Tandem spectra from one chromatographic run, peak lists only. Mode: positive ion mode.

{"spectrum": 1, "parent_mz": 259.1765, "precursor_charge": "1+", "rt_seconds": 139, "mz_array": [72.0807, 95.0491, 100.0756, 101.0597, 111.0804, 172.1330, 181.1219, 223.1331, 228.1592, 242.1748], "intensity_array": [73, 58, 55, 55, 65, 62, 88, 54, 100, 95]}

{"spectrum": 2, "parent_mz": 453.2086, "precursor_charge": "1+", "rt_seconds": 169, "mz_array": [70.0651, 154.1224, 172.1330, 215.1389, 350.1914, 367.2178, 393.2036, 394.2128, 435.2186, 453.2094], "intensity_array": [1, 2, 1, 1, 1, 1, 1, 2, 2, 100]}

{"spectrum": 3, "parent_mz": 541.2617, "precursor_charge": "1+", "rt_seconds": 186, "mz_array": [70.0652, 84.0808, 482.2648, 483.2672, 523.2822, 541.2625], "intensity_array": [1, 1, 2, 1, 1, 100]}

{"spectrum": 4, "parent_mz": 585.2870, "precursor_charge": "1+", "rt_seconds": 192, "mz_array": [70.0652, 84.0808, 86.0963, 526.2923, 527.2929, 585.2883], "intensity_array": [1, 1, 1, 2, 1, 100]}

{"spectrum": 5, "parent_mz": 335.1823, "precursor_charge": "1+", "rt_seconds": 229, "mz_array": [84.0807, 99.0440, 101.0597, 107.0854, 143.0702, 145.1011, 205.1220, 317.1763, 318.2063, 335.1825], "intensity_array": [4, 4, 3, 3, 3, 3, 4, 3, 4, 100]}

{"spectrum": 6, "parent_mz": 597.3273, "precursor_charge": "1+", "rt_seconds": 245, "mz_array": [86.0964, 89.0597, 124.9996, 184.0732, 597.3271], "intensity_array": [2, 1, 1, 25, 100]}

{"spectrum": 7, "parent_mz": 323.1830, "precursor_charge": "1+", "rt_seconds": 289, "mz_array": [81.0698, 93.0698, 95.0854, 107.0854, 121.1011, 153.0908, 249.1845, 287.1639, 305.1758, 323.1833], "intensity_array": [11, 8, 11, 7, 8, 7, 13, 10, 13, 100]}

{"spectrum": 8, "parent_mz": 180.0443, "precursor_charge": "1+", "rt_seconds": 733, "mz_array": [56.9650, 97.9912, 98.9611, 111.9682, 113.9636, 116.0018, 116.9718, 131.9741, 139.0177, 139.9877], "intensity_array": [69, 40, 7, 10, 19, 21, 100, 10, 9, 83]}

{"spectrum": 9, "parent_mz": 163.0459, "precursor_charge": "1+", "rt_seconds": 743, "mz_array": [80.9450, 105.0334, 113.9636, 116.9661, 131.0491, 131.9743, 138.0340, 139.9820, 140.0297, 163.0458], "intensity_array": [7, 49, 9, 18, 21, 6, 6, 88, 95, 100]}

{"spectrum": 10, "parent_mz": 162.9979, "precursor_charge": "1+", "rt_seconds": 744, "mz_array": [80.9450, 105.0335, 113.9636, 116.9661, 131.0491, 131.9742, 138.0341, 139.9820, 140.0297, 140.9825], "intensity_array": [8, 52, 10, 22, 22, 6, 6, 100, 93, 5]}

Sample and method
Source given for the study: built environment
Acquired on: Q Exactive
Method: C18 positive ESI Q Exactive Plus
Surface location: door_handle_lab
Material: metal surface swab
Setting: research building
Extract: 50% ethanol
Data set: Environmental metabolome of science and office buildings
